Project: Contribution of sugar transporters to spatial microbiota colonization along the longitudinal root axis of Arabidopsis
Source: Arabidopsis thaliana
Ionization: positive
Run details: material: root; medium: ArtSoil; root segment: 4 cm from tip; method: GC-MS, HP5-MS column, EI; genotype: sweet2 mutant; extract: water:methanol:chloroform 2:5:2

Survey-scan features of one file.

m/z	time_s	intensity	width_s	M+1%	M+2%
119.0	519	4.9e4	1	-	-
121.0	519	3.1e4	1	13	27
163.0	519	1.8e4	1	21	-
166.9	519	1.5e4	2	16	14
61.0	519	1.5e4	2	10	20
116.0	519	1.2e4	2	-	-
107.0	519	1.1e4	2	-	-
299.1	519	8.2e6	2	30	17
314.1	519	1.8e6	2	26	14
283.0	519	5.6e5	1	24	15
207.0	519	4.6e5	1	21	16
193.0	519	3.2e5	1	19	22
191.0	519	2.6e5	1	22	-
225.0	519	2.2e5	2	18	-
211.0	519	2.2e5	1	16	9
135.0	519	1.3e5	1	13	29
131.0	519	1.0e5	1	-	-
189.0	519	7.9e4	1	23	-
151.0	519	7.3e4	1	12	12
227.0	519	7.3e4	1	15	7
269.0	519	6.9e4	1	21	13
221.1	519	6.2e4	2	25	20
181.0	519	4.4e4	1	14	25
177.0	519	3.9e4	1	-	-
179.0	519	3.6e4	1	-	-
165.0	519	3.2e4	1	18	-
253.0	519	3.0e4	2	23	-
267.0	519	2.9e4	2	27	-
255.0	519	2.7e4	1	17	11
105.0	519	2.4e4	1	-	-
132.0	519	2.1e4	1	-	-
197.0	519	1.3e4	1	15	12
178.0	519	1.2e4	1	-	-
146.1	523	2.0e4	1	-	-
130.0	523	1.8e4	2	-	-
173.0	524	1.9e4	2	14	-
131.0	524	1.8e4	2	-	-
171.0	525	1.2e4	1	18	-
183.0	528	1.6e4	1	-	-
158.1	532	2.5e4	1	15	5
